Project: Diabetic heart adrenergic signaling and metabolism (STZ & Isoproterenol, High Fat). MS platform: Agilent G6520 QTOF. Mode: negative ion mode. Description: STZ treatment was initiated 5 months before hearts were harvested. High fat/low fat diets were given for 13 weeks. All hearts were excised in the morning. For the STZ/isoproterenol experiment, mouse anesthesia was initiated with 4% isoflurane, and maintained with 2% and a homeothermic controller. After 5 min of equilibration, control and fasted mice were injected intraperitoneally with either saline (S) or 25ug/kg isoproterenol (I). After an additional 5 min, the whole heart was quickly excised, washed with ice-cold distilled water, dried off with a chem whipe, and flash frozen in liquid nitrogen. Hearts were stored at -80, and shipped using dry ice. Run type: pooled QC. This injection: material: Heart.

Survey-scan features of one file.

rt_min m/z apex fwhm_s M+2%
9.50 336.007 1.2e3 29 -
9.50 472.977 1.1e3 16 -
9.50 211.068 1.0e3 50 -
9.52 226.989 3.8e3 22 -
9.52 358.064 1.3e3 18 -
9.52 503.015 9.4e2 15 -
9.52 544.045 9.0e2 13 -
9.54 463.023 2.2e3 21 -
9.54 455.010 2.0e3 19 -
9.54 915.530 1.2e3 11 -
9.54 431.938 1.1e3 19 -
9.54 562.011 1.1e3 26 -
9.54 846.459 9.7e2 8 -
9.54 872.527 9.0e2 39 -
9.55 312.987 3.4e3 25 -
9.55 450.993 2.0e3 19 -
9.55 273.999 1.1e3 9 -
9.55 597.987 1.1e3 21 -
9.55 208.034 1.0e3 7 -
9.57 264.983 4.2e3 21 -
9.57 282.948 1.5e3 26 -
9.57 520.979 1.4e3 11 -
9.57 411.974 1.3e3 14 -
9.57 204.053 1.3e3 9 -
9.57 284.946 1.3e3 24 -
9.57 289.032 1.2e3 20 -
9.57 469.922 9.8e2 24 -
9.59 330.953 4.4e3 24 -
9.59 373.981 1.1e3 31 -
9.59 560.969 9.5e2 18 -
9.59 558.954 8.5e2 17 -
9.59 833.511 8.4e2 7 -
9.60 405.139 2.9e3 56 -
9.60 138.048 1.5e3 21 -
9.60 266.980 1.4e3 21 -
9.60 418.949 1.2e3 15 -
9.60 154.936 1.1e3 40 -
9.60 469.930 8.8e2 13 -
9.62 388.908 2.0e3 22 -
9.62 965.969 1.8e3 64 -
9.62 332.950 1.7e3 17 -
9.62 459.979 1.0e3 21 -
9.64 378.956 2.6e3 21 -
9.64 206.002 1.4e3 14 -
9.64 829.478 1.4e3 49 -
9.64 429.940 1.2e3 20 -
9.64 390.905 1.1e3 19 -
9.64 138.935 9.4e2 25 -
9.64 517.939 8.8e2 19 -
9.65 370.943 2.3e3 17 -
9.65 436.914 1.8e3 22 -
9.65 322.939 1.2e3 23 -
9.65 229.959 1.2e3 27 -
9.65 256.837 1.0e3 8 -
9.65 599.483 8.7e2 11 -
9.67 269.952 1.8e3 24 -
9.67 544.248 1.4e3 22 -
9.67 476.907 1.1e3 21 -
9.67 765.493 9.2e2 7 -
9.67 288.875 9.1e2 5 -
9.67 832.545 8.6e2 49 -
9.69 335.921 1.6e3 20 -
9.69 159.093 1.1e3 21 -
9.69 484.918 9.5e2 16 -
9.70 156.947 1.3e3 26 -
9.70 375.912 1.1e3 22 -
9.70 844.508 1.1e3 16 -
9.70 428.900 1.1e3 21 -
9.70 446.865 9.9e2 27 -
9.72 116.961 3.6e3 50 -
9.72 345.873 1.7e3 9 -
9.72 272.075 1.2e3 17 -
9.72 354.843 8.6e2 22 -
9.74 287.917 2.9e3 24 -
9.74 393.880 1.8e3 19 -
9.74 465.109 1.2e3 20 -
9.74 410.805 1.2e3 21 -
9.74 494.870 1.1e3 24 -
9.74 765.505 1.0e3 17 -
9.74 159.091 9.7e2 10 -
9.74 387.864 8.8e2 8 -
9.74 286.952 8.6e2 14 -
9.74 872.515 8.6e2 19 -
9.75 294.890 3.5e3 19 -
9.75 180.917 3.1e3 31 -
9.75 327.909 2.1e3 24 -
9.75 306.840 1.9e3 24 -
9.75 334.883 1.3e3 20 -
9.75 830.483 1.1e3 50 -
9.75 441.884 1.1e3 15 -
9.75 392.843 1.0e3 9 -
9.75 546.260 1.0e3 21 -
9.75 82.022 9.9e2 15 -
9.75 458.809 9.0e2 19 -
9.75 821.491 8.6e2 5 -
9.77 228.920 4.9e3 23 -
9.77 524.278 3.8e3 16 -
9.77 207.048 3.7e3 4 -
9.77 125.002 3.2e3 19 -
9.77 204.960 2.2e3 26 -
9.77 246.967 2.1e3 37 -
9.77 180.998 1.8e3 41 -
9.77 329.912 1.4e3 16 -
9.77 392.838 1.3e3 18 -
9.77 204.904 1.0e3 17 -
9.77 801.443 9.2e2 30 -
9.77 268.914 9.1e2 9 -
9.78 286.878 3.2e3 20 -
9.78 162.951 2.4e3 24 -
9.78 352.848 2.3e3 23 -
9.78 400.853 1.8e3 18 -
9.78 395.883 1.2e3 10 -
9.78 784.461 9.4e2 43 -
9.78 974.575 8.7e2 60 -
9.80 248.883 2.2e3 21 -
9.80 345.876 1.6e3 25 -
9.80 222.920 1.4e3 23 -
9.80 270.933 1.4e3 7 -
9.80 182.915 1.3e3 20 -
9.80 344.836 1.2e3 23 -
9.80 327.217 1.1e3 55 -
9.80 865.550 9.2e2 20 -
9.82 334.880 1.8e3 11 -
9.82 198.953 1.8e3 17 -
9.82 164.970 1.6e3 31 -
9.82 166.000 1.5e3 8 -
9.82 792.545 1.1e3 46 -
9.82 385.865 9.3e2 15 -
9.82 98.946 8.8e2 32 -
9.82 806.461 8.6e2 9 -
9.83 304.844 2.4e3 24 -
9.83 289.919 1.6e3 23 -
9.83 347.879 1.3e3 6 -
9.83 769.466 1.3e3 29 -
9.83 270.930 1.1e3 15 -
9.83 378.960 1.1e3 4 -
9.83 453.840 1.0e3 19 -
9.83 412.800 9.1e2 12 -
9.83 832.534 8.5e2 24 -
9.85 176.974 2.8e3 42 -
9.85 208.011 1.5e3 13 -
9.85 231.971 1.3e3 16 -
9.85 346.834 1.0e3 20 -
9.87 161.985 2.3e3 22 -
9.87 152.930 1.1e3 28 -
9.87 251.015 1.1e3 9 -
9.87 258.978 1.0e3 14 -
9.87 387.871 9.3e2 8 -
9.87 328.952 8.9e2 13 -
9.88 172.949 1.5e3 71 -
9.88 74.020 1.5e3 19 -
9.88 347.875 1.4e3 10 -
9.88 288.876 1.2e3 14 -
9.88 385.869 9.3e2 15 -
9.88 256.225 8.8e2 30 -
9.90 238.874 2.8e3 27 -
9.90 429.109 1.1e3 28 -
9.90 193.012 9.9e2 8 -
9.90 364.799 8.7e2 20 -
9.93 207.060 2.6e3 47 -
9.93 186.028 1.1e3 22 -
9.93 541.120 8.8e2 24 -
9.95 153.019 3.4e3 21 -
9.95 240.870 1.5e3 32 -
9.95 278.028 1.3e3 11 -
9.95 301.046 1.2e3 18 -
9.95 248.960 1.1e3 77 -
9.95 298.829 8.9e2 19 -
9.95 362.798 8.6e2 14 -
9.97 233.992 1.4e3 25 -
9.98 635.187 1.3e3 85 -
9.98 795.529 9.4e2 16 -
10.00 198.882 3.4e3 31 -
10.00 326.097 8.4e2 16 -
10.02 256.839 3.1e3 26 -
10.02 258.836 2.9e3 25 -
10.02 198.950 1.2e3 10 -
10.02 314.798 1.0e3 17 -
10.02 519.096 9.2e2 11 -
10.03 210.976 1.1e3 17 -
10.03 830.486 8.5e2 20 -
10.05 188.994 3.5e3 26 -
10.05 113.029 3.4e3 30 -
10.05 110.066 1.9e3 27 -
10.05 118.963 1.1e3 27 -
10.07 200.879 2.3e3 29 -
10.08 190.992 1.1e3 27 -
10.08 260.832 1.1e3 22 -
10.10 806.485 1.2e3 10 -
10.10 775.501 8.6e2 20 -
10.12 114.014 2.4e3 28 -
10.12 250.823 1.9e3 23 -
10.12 316.793 1.3e3 23 -
10.12 359.823 9.3e2 32 -
10.13 858.495 1.5e3 41 -
10.13 146.058 1.4e3 20 -
10.13 355.828 1.3e3 12 -
10.13 132.911 1.3e3 24 -
10.13 152.928 1.0e3 25 -
10.15 991.921 8.5e2 223 -
